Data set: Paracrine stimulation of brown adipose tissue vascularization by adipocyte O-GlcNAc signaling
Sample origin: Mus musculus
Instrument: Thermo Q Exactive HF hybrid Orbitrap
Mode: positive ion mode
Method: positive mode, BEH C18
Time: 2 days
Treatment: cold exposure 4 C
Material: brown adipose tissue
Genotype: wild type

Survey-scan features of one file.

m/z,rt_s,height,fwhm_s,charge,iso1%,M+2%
177.9809,596,4.5e5,7,-,-,-
136.9543,596,4.3e5,9,-,-,-
88.9685,596,4.1e5,9,-,-,-
102.9704,596,3.3e5,8,-,-,-
178.9851,596,3.3e5,9,-,-,-
169.1201,597,8.6e5,10,-,-,-
379.2606,597,1.9e6,2,-,-,-
350.3027,597,1.5e6,2,-,-,-
374.3052,597,1.3e6,2,1,28,-
328.3209,597,1.2e6,2,-,-,-
356.2922,597,1.0e6,4,1,20,-
325.2112,597,1.0e6,3,-,-,-
357.2786,597,8.7e5,2,-,-,-
393.2974,597,7.6e5,3,-,-,-
165.0912,597,3.5e5,3,-,-,-
278.2454,598,4.5e6,6,1,15,-
343.1928,598,4.1e6,3,1,15,23
327.2205,598,3.9e6,3,1,18,-
302.2454,598,3.4e6,6,-,-,-
301.2113,598,2.8e6,2,-,-,-
311.1666,598,2.5e6,3,1,14,54
352.1932,598,2.5e6,3,1,17,33
343.2691,598,1.7e6,3,1,18,-
360.3236,598,1.7e6,5,-,-,-
342.1959,598,1.4e6,3,-,-,-
551.4356,598,1.4e6,3,-,-,-
310.1697,598,1.4e6,3,-,-,-
488.3117,598,1.2e6,2,1,33,-
256.0403,598,1.1e6,8,-,-,-
341.1998,598,9.9e5,3,-,-,-
375.2193,598,7.7e5,3,-,-,-
457.2563,598,7.6e5,2,-,-,-
379.2817,598,7.5e5,3,-,-,-
384.2193,598,6.6e5,3,-,-,-
435.2741,598,6.0e5,3,-,-,-
90.9767,598,5.5e5,3,-,-,-
375.2953,598,4.7e5,3,-,-,-
336.2208,598,4.1e5,3,-,-,-
203.0317,598,3.7e5,12,-,-,-
356.1891,598,3.7e5,3,-,-,-
234.0584,598,3.5e5,11,-,-,-
313.2048,598,2.1e6,3,1,17,-
538.3876,598,1.7e6,3,1,30,-
560.3688,598,1.2e6,3,1,31,-
351.1961,598,7.0e5,3,-,-,-
329.1773,598,6.9e5,2,-,-,-
363.2867,598,6.8e5,2,-,-,-
361.2798,598,5.7e5,2,-,-,-
386.2198,598,5.2e5,3,-,-,-
315.1623,598,4.5e5,3,-,-,-
239.1490,598,4.4e5,126,-,-,-
344.2278,598,4.3e5,116,-,-,-
271.2631,598,3.9e5,3,-,-,-
311.2430,598,3.5e5,3,-,-,-
347.1885,598,3.3e5,3,-,-,-
567.5825,599,3.5e6,2,-,-,-
589.5648,599,3.5e6,2,-,-,-
322.2504,599,2.0e6,3,-,-,-
290.3028,599,1.6e6,3,1,15,-
71.0724,599,1.5e6,3,-,-,-
455.3344,599,1.2e6,3,-,-,-
317.3048,599,1.1e6,2,1,20,-
71.0730,599,1.1e6,3,-,-,-
240.1571,599,9.3e5,8,-,-,-
76.5678,599,9.1e5,3,-,-,-
329.3525,599,8.8e5,3,-,-,-
587.5492,599,7.8e5,3,-,-,-
76.5685,599,6.5e5,2,-,-,-
321.2422,599,5.4e5,5,-,-,-
334.3313,599,5.3e5,2,-,-,-
267.1566,599,4.5e5,9,-,-,-
257.2475,599,4.2e5,2,-,-,-
374.2640,599,3.4e5,2,-,-,-
352.2457,599,3.1e6,8,1,19,-
279.1591,599,2.5e6,29,-,-,-
279.1016,599,2.4e6,62,-,-,-
90.0915,599,2.1e6,11,-,-,-
301.1410,599,1.9e6,11,-,-,-
347.1252,599,1.7e6,11,1,24,-
74.0601,599,1.4e6,11,-,-,-
325.1433,599,1.2e6,21,-,-,-
296.2194,599,1.2e6,10,-,-,-
565.5669,599,8.2e5,4,1,41,-
224.1858,599,8.0e5,102,-,-,-
194.1154,599,7.1e5,9,-,-,-
303.2486,599,6.9e5,6,-,-,-
318.2405,599,4.9e5,10,-,-,-
496.3402,599,4.8e5,3,-,-,-
130.0865,599,3.6e5,139,-,-,-
266.1726,600,1.3e6,6,1,19,-
88.0758,600,1.0e6,19,-,-,-
76.0758,600,9.8e5,15,-,-,-
195.1230,600,4.8e5,123,-,-,-
132.1021,600,4.4e5,85,-,-,-
252.2170,600,4.1e5,116,-,-,-
288.2872,600,4.0e5,6,-,-,-
492.3453,600,3.7e5,2,-,-,-
205.0862,600,3.6e5,50,-,-,-
388.2540,600,3.6e5,32,-,-,-
128.0706,600,3.4e5,8,-,-,-
274.2740,600,3.2e5,8,-,-,-
353.2362,600,2.6e6,4,1,17,-
593.5988,600,1.8e6,3,-,-,-
210.1102,600,1.8e6,7,-,-,-
368.2008,600,1.2e6,3,-,-,-
510.3923,600,1.2e6,2,-,-,-
333.2792,600,1.2e6,3,-,-,-
532.3743,600,9.6e5,2,-,-,-
170.1177,600,8.0e5,7,-,-,-
485.2643,600,6.9e5,3,-,-,-
439.2553,600,4.8e5,5,-,-,-
615.5799,600,4.4e5,2,-,-,-
361.3271,600,4.2e5,5,-,-,-
173.1368,600,3.3e5,8,-,-,-
364.2061,600,3.3e5,2,-,-,-
265.2525,601,4.7e6,3,1,19,-
365.3024,601,4.4e6,2,1,25,-
355.3681,601,4.3e6,3,1,25,-
336.1852,601,4.2e6,3,1,19,48
77.5767,601,4.2e6,3,-,-,-
327.2268,601,4.1e6,3,1,18,-
337.2585,601,4.1e6,3,1,18,18
293.2838,601,4.0e6,2,1,21,-
350.3051,601,4.0e6,3,-,-,-
369.2086,601,3.9e6,3,1,19,19
106.0864,601,3.4e6,10,-,-,-
380.2093,601,3.3e6,3,1,20,38
83.0716,601,3.1e6,2,-,-,-
338.3416,601,3.0e6,7,-,-,-
339.2203,601,2.6e6,3,1,26,-
378.2090,601,2.4e6,3,1,19,-
591.5829,601,2.4e6,2,1,38,-
83.0724,601,2.1e6,2,-,-,-
630.5131,601,1.6e6,2,-,-,-
618.4416,601,1.5e6,2,-,-,-
355.1929,601,1.4e6,3,1,17,-
368.2116,601,1.4e6,3,-,-,-
341.1781,601,1.3e6,3,-,-,-
300.2899,601,1.3e6,2,-,-,-
367.2155,601,1.3e6,3,1,26,-
77.8271,601,1.3e6,2,-,-,-
343.3203,601,1.2e6,2,-,-,-
646.4853,601,1.1e6,2,-,-,-
140.0684,601,1.0e6,8,-,-,-
261.1309,601,8.8e5,114,-,-,-
77.8278,601,8.0e5,2,-,-,-
335.1871,601,7.8e5,3,-,-,-
463.2821,601,7.5e5,7,-,-,-
247.2420,601,7.3e5,3,-,-,-
377.2119,601,6.7e5,3,-,-,-
83.3225,601,6.6e5,2,-,-,-
220.1545,601,6.4e5,187,-,-,-
349.1830,601,5.4e5,7,-,-,-
300.2016,601,5.2e5,12,-,-,-
394.2627,601,5.1e5,3,-,-,-
275.2733,601,5.1e5,3,-,-,-
114.0663,601,4.9e5,6,-,-,-
155.1068,601,4.9e5,18,-,-,-
171.1381,601,4.3e5,6,-,-,-
613.5637,601,4.3e5,2,-,-,-
302.9409,601,4.2e5,5,-,-,-
227.2006,601,4.0e5,2,-,-,-
393.2095,601,3.8e5,5,-,-,-
86.0966,601,3.6e5,134,-,-,-
142.1228,601,3.3e5,6,-,-,-
242.2843,601,3.3e5,8,-,-,-
185.1538,601,3.2e5,6,-,-,-
206.1389,601,1.8e6,155,-,-,-
186.1491,601,1.0e6,8,-,-,-
370.2950,601,7.5e5,2,-,-,-
375.2505,601,7.5e5,3,-,-,-
353.3522,601,6.4e5,4,-,-,-
617.5113,601,5.2e5,4,-,-,-
98.0966,601,4.9e5,140,-,-,-
254.2479,601,3.9e5,3,-,-,-
297.2787,601,3.9e5,5,-,-,-
178.1076,601,3.5e5,76,-,-,-
391.2841,602,3.8e6,3,1,24,-
365.3236,602,3.6e6,2,1,20,-
95.3228,602,2.9e6,3,-,-,-
149.0235,602,2.3e6,73,1,8,-
345.2399,602,2.1e6,3,1,23,-
413.2660,602,2.1e6,2,1,23,-
95.3238,602,2.0e6,3,-,-,-
404.3735,602,1.4e6,3,-,-,-
679.5182,602,1.2e6,4,1,53,-
695.4905,602,8.0e5,4,-,-,-
95.5737,602,6.2e5,2,-,-,-
163.0391,602,4.9e5,69,-,-,-
94.0841,602,4.7e5,3,-,-,-
449.2851,602,4.6e5,6,-,-,-
123.1170,602,3.2e5,5,-,-,-
267.2682,603,3.2e6,3,-,-,-
557.4435,603,1.4e6,2,2,71,-
371.3155,603,8.8e5,3,-,-,-
369.2998,603,7.1e5,3,-,-,-
285.2788,603,6.6e5,3,-,-,-
89.8275,603,6.4e5,3,-,-,-
340.2621,603,4.5e5,4,-,-,-
89.8284,603,4.4e5,2,-,-,-
249.2577,603,4.4e5,3,-,-,-
95.5747,603,4.1e5,2,-,-,-
378.2892,603,1.4e6,3,-,-,-
393.2976,603,1.0e6,3,-,-,-
388.3421,603,5.4e5,3,-,-,-
443.2681,604,1.4e6,3,-,-,-
459.2404,604,6.6e5,2,-,-,-
237.1612,604,6.6e5,2,-,-,-
199.1352,604,5.7e5,2,-,-,-
256.2272,604,5.2e5,3,-,-,-
427.2904,604,4.0e5,2,-,-,-
331.2482,605,8.3e5,2,-,-,-
309.2787,605,8.2e5,2,-,-,-
331.2606,605,6.4e5,3,-,-,-
407.3132,605,4.8e5,2,-,-,-
367.1941,605,4.3e5,2,-,-,-
358.3080,606,4.6e6,3,1,13,-
347.2256,606,3.3e6,3,1,23,-
363.1980,606,2.9e6,3,1,21,40
353.2427,606,1.0e6,3,-,-,-
362.2011,606,1.0e6,2,-,-,-
351.2893,606,6.3e5,2,-,-,-
489.3135,606,6.2e5,2,-,-,-
552.4035,606,6.1e5,2,-,-,-
511.2956,606,4.5e5,2,-,-,-
381.2762,606,3.9e5,6,-,-,-
376.3209,606,3.8e5,3,-,-,-
309.2099,607,3.2e5,3,-,-,-
125.9864,608,9.0e5,7,-,-,-
319.1944,608,3.3e5,11,-,-,-
317.2450,608,5.4e5,2,-,-,-
335.1668,608,3.3e5,14,-,-,-
436.3212,609,2.5e6,3,1,30,-
335.2257,609,1.6e6,3,-,-,-
351.1980,609,9.1e5,3,-,-,-
350.2011,609,4.3e5,3,-,-,-
351.2743,609,3.5e5,3,-,-,-
131.9616,611,3.5e6,11,-,-,-
184.9858,612,3.7e5,73,-,-,-
161.0123,612,3.4e6,16,-,-,-
365.3026,612,3.5e5,3,-,-,-
298.3104,613,1.4e6,3,-,-,-
320.2923,613,5.1e5,3,-,-,-
145.0473,615,5.2e5,13,-,-,-
305.2643,616,1.6e6,13,-,-,-
278.2454,616,1.3e6,14,-,-,-
169.1201,616,1.0e6,67,-,-,-
241.1775,616,6.7e5,67,-,-,-
323.2256,616,3.4e6,3,1,21,-
355.2519,616,1.5e6,3,1,18,-
185.1151,616,1.5e6,88,-,-,-
371.2242,616,1.3e6,3,-,-,-
367.3182,616,1.3e6,2,-,-,-
339.1980,616,9.2e5,3,1,19,43
210.1103,616,8.8e5,5,-,-,-
256.0403,616,7.5e5,14,-,-,-
380.2247,616,7.3e5,3,-,-,-
329.2426,616,7.2e5,2,-,-,-
341.2362,616,6.2e5,3,-,-,-
266.1727,616,5.7e5,5,-,-,-
338.2012,616,5.4e5,3,-,-,-
371.3006,616,5.4e5,3,-,-,-
140.0684,616,5.3e5,3,-,-,-
370.2273,616,5.2e5,3,-,-,-
253.1410,616,4.0e5,59,-,-,-
369.2312,616,3.7e5,3,-,-,-
337.2349,616,3.3e5,3,-,-,-
494.3200,617,2.5e6,3,1,30,-
649.6610,617,4.5e5,2,-,-,-
499.2754,617,3.4e6,3,1,33,-
477.2934,617,1.2e6,2,1,29,-
522.3514,617,3.7e5,3,-,-,-
419.3156,617,3.7e5,6,-,-,-
814.6278,617,3.3e5,2,-,-,-
697.6581,618,2.8e6,3,1,52,-
376.2975,618,2.0e6,3,1,22,-
365.2137,618,1.9e6,3,1,21,15
84.5840,618,1.1e6,3,-,-,-
344.3497,618,9.2e5,3,-,-,-
84.5848,618,8.2e5,3,-,-,-
619.6137,618,8.2e5,3,1,38,-
321.3151,618,7.3e5,3,-,-,-
90.0795,618,6.7e5,3,-,-,-
90.0804,618,4.9e5,3,-,-,-
209.0520,618,4.2e5,142,-,-,-
438.2666,618,4.1e5,3,1,36,-
128.0707,618,3.4e5,15,-,-,-
349.2413,619,2.4e6,3,1,24,-
383.3995,619,2.0e6,3,1,24,-
422.2943,619,1.0e6,3,1,19,-
364.2166,619,7.7e5,3,-,-,-
339.3401,619,6.3e5,3,-,-,-
188.6482,619,5.5e5,4,2,25,-
365.2899,619,5.3e5,3,-,-,-
355.2583,619,4.9e5,3,-,-,-
381.2676,619,4.4e5,2,-,-,-
226.6744,619,3.4e5,3,-,-,-
125.9864,620,1.1e6,13,-,-,-
76.0475,620,5.2e5,205,-,-,-
409.3288,620,2.3e6,2,1,23,-
404.3733,620,5.5e5,2,-,-,-
387.3469,620,4.9e5,2,-,-,-
143.9592,621,2.2e6,21,-,-,-
379.3181,622,4.3e5,2,-,-,-
125.9864,624,1.0e6,3,-,-,-
101.0085,624,4.0e6,25,-,-,-
134.9966,625,1.2e6,28,-,-,-
131.9616,626,4.2e6,14,-,-,-
161.0123,627,4.2e6,9,-,-,-
88.0758,627,1.0e6,60,-,-,-
149.0963,628,4.1e5,3,-,-,-
101.0085,629,4.1e6,3,-,-,-
670.4684,629,2.2e6,2,1,40,9
173.9851,629,1.7e6,116,-,-,-
675.4229,629,7.5e5,2,1,45,-
320.2349,629,3.4e5,18,-,-,-
125.9864,631,1.1e6,9,-,-,-
161.0123,632,4.7e6,30,-,-,-
172.0946,632,3.6e6,56,-,-,-
217.1048,632,1.0e6,99,1,9,-
173.0787,632,9.7e5,72,-,-,-
116.1072,632,7.2e5,170,-,-,-
141.0313,632,6.8e5,171,-,-,-
90.9768,632,4.5e5,40,-,-,-
152.0200,632,4.4e5,86,-,-,-
536.1665,634,1.2e6,3,1,39,26
228.1208,634,4.5e5,76,-,-,-
157.0838,634,6.4e5,66,-,-,-
145.0473,634,5.5e5,28,-,-,-
255.2683,634,4.2e5,3,-,-,-
135.1210,635,4.4e5,101,-,-,-
140.9619,636,2.6e6,142,-,-,-
88.0216,637,3.3e5,66,-,-,-
340.3573,637,3.1e6,3,1,21,-
362.3393,637,1.4e6,3,1,23,-
395.3496,637,4.4e5,2,-,-,-
469.3656,638,2.3e6,3,1,29,-
429.3728,639,3.1e6,3,1,29,-
366.3730,639,2.8e6,3,1,27,-
388.3550,639,1.5e6,3,1,26,-
421.3653,639,3.8e5,3,-,-,-
158.1542,639,3.4e5,142,-,-,-
127.0731,641,3.5e5,88,-,-,-
134.9966,641,1.4e6,12,-,-,-
437.3604,641,3.4e5,2,-,-,-
129.0524,642,7.8e5,139,-,-,-
615.5799,642,4.5e5,6,1,39,-
593.5988,642,3.8e5,6,1,42,-
115.0368,643,1.2e6,39,-,-,-
100.1122,645,2.6e6,141,-,-,-
125.9864,645,9.5e5,4,-,-,-
134.9966,648,1.4e6,27,-,-,-
125.9864,648,1.1e6,3,-,-,-
421.7541,649,3.3e5,3,2,53,-
804.5542,650,3.6e5,3,1,56,-
365.3202,650,4.6e5,3,1,27,-
698.4989,651,7.7e5,3,1,45,-
610.1841,653,3.7e5,3,1,50,-
125.9864,653,9.8e5,5,-,-,-
780.5538,653,9.4e5,5,1,47,-
409.7541,653,5.5e5,4,2,56,-
701.5593,653,4.1e5,3,1,32,-
802.5361,653,3.3e5,4,1,47,-
446.7622,654,3.3e5,3,-,-,-
854.5694,655,7.1e5,3,1,65,-
128.0708,655,3.7e5,49,-,-,-
876.5515,655,3.3e5,3,1,45,-
125.9864,656,1.0e6,5,-,-,-
762.5067,656,7.0e5,3,1,39,-
400.7306,656,5.9e5,3,2,59,-
101.0085,657,4.4e6,41,-,-,-
426.7732,659,3.4e5,5,-,-,-
434.7620,660,2.5e6,4,2,48,-
852.5511,660,1.8e6,5,1,53,15
730.5385,660,1.0e6,3,1,39,11
442.7480,660,8.8e5,3,2,60,-
384.7462,660,4.6e5,3,2,57,-
442.2499,660,4.0e5,5,-,-,-
125.9864,661,9.2e5,2,-,-,-
738.5075,661,3.4e5,3,1,52,-
788.5226,662,1.9e6,3,1,47,14
413.7385,663,1.2e6,3,2,53,-
421.7245,663,4.4e5,3,2,49,-
810.5051,663,4.2e5,3,1,44,-
756.5534,663,2.6e6,4,1,42,13
397.7541,663,9.3e5,4,2,51,-
778.5357,663,8.7e5,4,1,38,-
806.5698,665,4.1e6,3,1,48,14
828.5521,665,1.3e6,3,1,50,10
430.7480,665,6.3e5,4,2,51,-
714.5069,665,4.9e5,3,1,44,-
430.2497,665,3.3e5,3,-,-,-
422.7620,665,1.7e6,3,2,55,-
780.5540,665,8.5e5,4,1,52,-
409.7540,665,4.3e5,3,2,54,-
376.7305,665,4.0e5,3,2,43,-
161.0123,667,4.4e6,27,-,-,-
764.5222,667,8.0e5,3,1,43,-
401.7384,668,6.3e5,3,2,54,-
804.5515,670,3.3e6,5,1,50,9
